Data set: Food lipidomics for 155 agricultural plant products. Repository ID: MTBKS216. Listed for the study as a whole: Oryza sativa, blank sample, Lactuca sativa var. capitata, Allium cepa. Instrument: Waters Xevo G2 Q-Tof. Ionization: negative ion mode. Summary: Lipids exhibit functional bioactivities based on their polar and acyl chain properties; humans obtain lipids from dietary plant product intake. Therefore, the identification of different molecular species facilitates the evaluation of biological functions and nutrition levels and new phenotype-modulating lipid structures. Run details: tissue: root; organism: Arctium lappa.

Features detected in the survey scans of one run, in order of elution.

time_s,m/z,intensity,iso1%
525,320.7140,3.6e2,-
525,769.4390,2.0e2,-
525,756.4339,3.8e2,-
526,694.4415,2.9e2,-
526,100.9328,2.4e2,-
526,691.4337,2.0e2,-
526,755.4381,1.6e2,-
526,815.4144,1.5e2,-
527,322.7148,3.3e2,-
527,758.4610,3.1e2,-
527,793.4291,2.5e2,-
527,754.4246,2.0e2,-
527,782.4545,1.4e2,-
527,757.4420,1.6e2,-
527,139.0111,1.5e2,-
528,124.0521,1.7e2,-
528,150.0676,2.8e2,-
528,123.0551,1.8e2,-
528,694.4572,5.3e2,-
528,197.8086,3.7e2,-
528,182.8370,2.4e2,-
529,673.4662,1.9e2,-
529,731.4282,1.5e2,-
529,734.4664,4.6e2,-
529,754.4280,2.0e2,-
530,146.9659,5.2e2,-
530,691.4307,2.7e2,-
530,139.0087,1.4e2,-
531,100.9336,2.3e2,-
531,137.0294,1.4e2,-
531,694.4451,4.1e2,-
531,793.4283,3.5e2,-
531,106.0422,2.7e2,-
531,756.4414,3.9e2,-
531,428.6388,1.5e2,-
532,698.4828,3.1e2,-
533,673.4735,2.6e2,-
533,158.9740,2.4e2,-
533,127.0492,2.3e2,-
533,187.9418,1.6e2,-
533,106.0405,3.0e2,-
533,142.8829,2.4e2,-
533,182.8372,2.1e2,-
533,692.4296,1.7e2,-
534,144.8801,3.0e2,-
534,734.4688,3.3e2,-
534,148.0527,1.5e2,-
534,794.4071,2.4e2,-
534,146.9618,1.9e2,-
535,216.8980,1.8e2,-
535,756.4556,1.4e2,-
535,694.4439,3.2e2,-
535,320.7161,2.5e2,-
535,106.0404,3.2e2,-
535,673.4884,2.4e2,-
536,195.8160,5.4e2,-
536,123.0535,1.9e2,-
536,322.7146,3.3e2,-
536,670.4457,2.5e2,-
536,121.0384,2.3e2,-
536,791.4088,2.2e2,-
536,697.4788,4.8e2,-
537,322.7081,5.4e2,-
537,691.4294,2.9e2,-
537,197.8040,2.2e2,-
537,756.4359,1.7e2,-
537,793.4329,2.7e2,-
537,146.9659,2.1e2,-
537,293.1731,1.5e2,-
538,197.8115,2.2e2,-
538,137.0366,1.4e2,-
538,815.4026,2.8e2,-
538,195.8101,2.9e2,-
538,699.5088,2.6e2,-
539,794.4510,1.6e2,-
539,791.4086,2.0e2,-
539,127.0492,1.8e2,-
539,162.8370,1.8e2,-
539,791.4335,1.8e2,-
539,670.4580,1.8e2,-
539,112.9972,1.6e2,-
539,182.8383,1.6e2,-
539,697.4868,5.2e2,-
539,320.7179,3.0e2,-
540,142.8832,3.2e2,-
540,106.0419,3.1e2,-
540,799.4223,2.0e2,-
540,754.4350,1.9e2,-
540,146.8747,2.1e2,-
541,144.8836,4.7e2,-
541,673.4770,4.3e2,-
541,694.4535,3.8e2,-
541,100.9344,3.1e2,-
541,146.9611,1.8e2,-
541,137.0092,1.4e2,-
541,224.8960,1.4e2,-
541,789.3845,1.4e2,-
541,670.4544,2.9e2,-
541,758.4595,1.6e2,-
541,144.8788,3.3e2,-
542,755.4404,2.1e2,-
542,195.8115,5.1e2,-
542,780.4451,2.0e2,-
542,197.8081,2.4e2,-
542,692.4346,1.4e2,-
543,123.0542,1.8e2,-
543,231.9309,1.8e2,-
543,182.8358,1.6e2,-
543,121.0440,1.5e2,-
543,753.4150,3.3e2,-
543,756.4417,2.0e2,-
543,195.8161,1.5e2,-
544,758.4672,2.9e2,-
544,791.4228,2.7e2,-
544,100.9307,1.8e2,-
544,697.4740,4.7e2,-
544,734.4557,2.1e2,-
545,322.7168,2.4e2,-
545,158.9719,2.3e2,-
545,320.7094,2.3e2,-
545,197.8063,1.8e2,-
546,791.4179,2.6e2,-
546,699.4856,2.9e2,-
546,756.4412,3.0e2,-
547,124.0509,2.2e2,-
547,320.7150,4.5e2,-
547,134.0346,1.6e2,-
547,793.4373,2.0e2,-
548,187.9391,1.7e2,-
548,106.0411,2.1e2,-
548,137.0117,1.9e2,-
548,770.4239,1.7e2,-
548,148.0494,1.8e2,-
549,123.0577,2.8e2,-
549,673.4913,2.5e2,-
549,100.9347,1.8e2,-
549,187.9434,1.7e2,-
549,672.4756,4.1e2,69
549,144.8812,2.6e2,-
549,691.4392,2.0e2,-
550,698.4800,2.1e2,-
550,130.0399,1.8e2,-
550,756.4457,2.9e2,-
550,322.7158,3.9e2,-
550,195.8091,3.2e2,-
550,729.4250,2.0e2,-
550,320.7196,2.0e2,-
550,791.4082,2.2e2,-
550,158.9771,1.9e2,-
550,137.0066,1.9e2,-
551,691.4289,3.2e2,-
551,694.4521,2.9e2,-
551,734.4646,2.0e2,-
551,769.4313,2.0e2,-
551,158.9710,1.7e2,-
552,793.4257,2.4e2,-
552,670.4561,2.4e2,-
552,100.9324,2.6e2,-
552,320.7150,2.8e2,-
552,139.0076,1.5e2,-
552,322.7123,2.8e2,-
553,791.4284,2.8e2,-
553,146.9665,1.9e2,-
553,758.4609,3.0e2,-
553,755.4427,1.8e2,-
554,113.0020,3.0e2,-
554,694.4596,3.8e2,-
554,876.3730,2.3e2,-
554,152.0457,1.7e2,-
554,146.9689,2.5e2,-
555,144.8803,3.9e2,-
555,197.8005,2.3e2,-
555,795.4577,1.6e2,-
555,734.4599,3.6e2,-
555,142.8826,3.5e2,-
556,322.7194,3.0e2,-
556,134.0356,1.6e2,-
556,485.2735,1.5e2,-
556,195.8101,2.8e2,-
556,791.4046,5.5e2,-
556,107.0260,1.8e2,-
557,137.0346,2.0e2,-
557,100.9294,4.2e2,-
557,187.9380,1.9e2,-
557,694.4539,4.2e2,-
557,670.4652,3.4e2,-
557,756.4419,3.2e2,-
557,150.0688,1.7e2,-
557,120.0563,1.4e2,-
557,146.9640,2.8e2,-
558,142.8871,3.5e2,-
558,123.0521,2.6e2,-
558,324.7176,1.7e2,-
559,754.4285,1.7e2,-
559,100.9323,2.7e2,-
560,758.4484,2.2e2,-
560,485.2857,2.1e2,-
560,130.0385,1.6e2,-
560,794.4560,2.0e2,-
560,158.9774,1.6e2,-
561,694.4536,2.9e2,-
561,767.4194,1.5e2,-
561,137.0261,1.5e2,-
561,696.4662,5.4e2,-
561,322.7173,2.2e2,-
561,195.8112,1.7e2,-
562,142.8837,3.9e2,-
562,146.9735,2.8e2,-
562,756.4477,3.2e2,-
562,124.0525,2.1e2,-
562,937.5316,2.1e2,-
562,670.4479,2.0e2,-
562,127.0488,2.0e2,-
563,199.8029,2.7e2,-
563,793.4175,2.2e2,-
563,769.4293,1.7e2,-
563,870.6156,1.4e2,-
563,157.9319,1.8e2,-
564,485.2857,1.7e2,-
564,106.0418,5.0e2,-
564,673.4813,2.9e2,-
564,691.4411,2.1e2,-
564,219.8419,1.6e2,-
564,130.0412,1.5e2,-
564,698.4891,1.5e2,-
564,123.0543,1.4e2,-
564,150.0698,1.5e2,-
565,123.0592,3.7e2,-
565,124.0497,3.6e2,-
565,195.8117,1.4e2,-
565,182.8363,2.1e2,-
565,110.0367,1.9e2,-
565,756.4493,3.0e2,-
565,320.7218,2.7e2,-
565,778.4157,1.7e2,-
565,100.9328,2.5e2,-
565,691.4294,2.0e2,-
565,150.0646,1.7e2,-
566,739.4657,2.7e2,-
566,158.9768,1.6e2,-
566,120.0556,1.4e2,-
566,142.8810,2.0e2,-
566,157.9338,1.4e2,-
567,144.8783,4.0e2,-
567,673.4696,2.9e2,-
567,169.8771,1.7e2,-
567,795.4396,1.8e2,-
567,734.4619,2.7e2,-
567,123.0545,2.3e2,-
567,322.7122,2.2e2,-
568,187.9387,1.8e2,-
568,139.0092,1.5e2,-
568,146.9637,2.8e2,-
568,753.4210,2.0e2,-
568,146.8808,1.4e2,-
569,136.0469,1.4e2,-
569,729.4142,3.4e2,-
569,144.8826,3.1e2,-
569,485.2800,1.7e2,-
569,100.9335,2.4e2,-
569,769.4345,2.0e2,-
570,691.4364,2.8e2,-
570,694.4423,5.0e2,-
570,158.9774,1.9e2,-
570,733.4584,1.5e2,-
571,673.4612,3.8e2,-
571,219.8469,1.6e2,-
571,112.9969,1.4e2,-
571,123.0577,2.6e2,-
571,137.0289,1.7e2,-
571,182.8352,1.5e2,-
571,670.4599,2.2e2,-
571,669.4416,4.7e2,-
571,124.0496,2.3e2,-
571,195.8055,1.9e2,-
571,137.0109,1.5e2,-
572,739.4443,1.5e2,-
572,322.7163,2.5e2,-
572,729.4254,2.4e2,-
572,148.0491,2.1e2,-
572,756.4602,5.5e2,-
573,691.4472,3.8e2,-
573,100.9330,2.4e2,-
573,181.9355,2.2e2,-
573,123.0539,2.2e2,-
573,134.0378,1.9e2,-
573,673.4772,4.8e2,-
573,694.4485,3.2e2,-
573,815.4396,1.7e2,-
573,144.8841,3.3e2,-
573,793.4151,2.4e2,-
573,318.7249,1.4e2,-
574,139.0041,2.4e2,-
574,734.4522,1.5e2,-
574,320.7143,2.6e2,-
574,106.0399,2.0e2,-
574,197.8104,1.7e2,-
575,138.0212,2.6e2,-
575,763.4569,2.0e2,-
575,146.9660,2.7e2,-
575,753.4195,2.4e2,-
575,793.4365,2.3e2,-
575,691.4332,3.1e2,-
575,130.0451,1.4e2,-
576,142.8847,2.4e2,-
576,195.8042,2.3e2,-
576,780.4489,1.8e2,-
576,320.7197,2.6e2,-
576,769.4292,1.5e2,-
576,124.0481,1.5e2,-
576,739.4609,1.6e2,-
577,670.4555,2.5e2,-
577,197.8077,1.9e2,-
577,734.4753,2.2e2,-
577,692.4382,1.4e2,-
578,699.4954,1.7e2,-
578,756.4387,2.9e2,35
578,195.8092,2.7e2,-
578,485.2894,2.0e2,-
578,780.4423,1.8e2,-
579,158.9737,2.4e2,-
579,144.8843,1.9e2,-
579,756.4515,3.3e2,-
579,127.0491,1.7e2,-
580,197.8083,4.2e2,-
580,187.9434,2.4e2,-
580,123.0582,2.1e2,-
580,100.9283,1.8e2,-
581,146.9636,4.0e2,-
581,320.7178,3.2e2,-
581,201.9624,2.7e2,-
581,158.9764,2.0e2,-
581,142.8835,2.4e2,-
581,691.4360,2.4e2,-
581,700.4974,2.0e2,-
582,791.4094,2.2e2,-
582,756.4543,2.2e2,-
582,144.8829,2.1e2,-
583,673.4736,3.4e2,-
583,100.9322,2.1e2,-
583,485.2725,2.6e2,-
583,106.0426,3.4e2,-
584,694.4463,4.4e2,-
584,320.7140,2.6e2,-
584,753.4330,1.4e2,-
584,769.4500,1.4e2,-
584,670.4607,2.5e2,-
584,758.4585,2.1e2,-
584,137.0339,1.5e2,-
585,430.6257,2.6e2,-
585,732.4453,1.7e2,-
585,322.7064,3.0e2,-
585,320.7133,4.8e2,-
586,699.4976,1.9e2,-
586,754.4364,1.9e2,-
587,146.9661,2.0e2,-
587,106.0430,2.1e2,-
587,124.0496,2.1e2,-
587,134.0355,1.5e2,-
587,245.9487,1.5e2,-
588,100.9331,4.6e2,-
588,673.4804,2.7e2,-
588,324.7118,2.1e2,-
588,729.4146,2.2e2,-
588,698.4914,2.2e2,-
588,137.0362,2.1e2,-
588,187.9436,1.7e2,-
588,144.8816,3.8e2,-
588,670.4569,2.3e2,-
588,134.0324,2.1e2,-
588,142.8848,1.7e2,-
588,734.4758,1.5e2,-
588,106.0415,4.3e2,-
588,148.0519,1.6e2,-
589,697.4842,3.7e2,-
589,158.9735,2.9e2,-
589,754.4282,1.7e2,-
589,669.4477,4.8e2,-
589,195.8129,2.5e2,-
590,691.4273,2.0e2,-
590,758.4493,1.5e2,-
590,133.0370,1.4e2,-
590,182.8312,2.9e2,-
590,122.0407,3.5e2,-
590,813.3943,1.5e2,-
590,219.8471,1.6e2,-
591,485.2803,2.5e2,-
591,322.7174,2.2e2,-
591,757.4416,1.9e2,-
591,127.0513,2.1e2,-
591,673.4857,2.8e2,-
591,100.9316,1.7e2,-
591,732.4428,1.7e2,-
592,734.4552,1.4e2,-
592,794.4503,1.8e2,-
592,138.0196,1.6e2,-
593,100.9352,2.2e2,-
593,144.8813,3.8e2,-
593,158.9782,2.0e2,-
594,148.0484,1.6e2,-
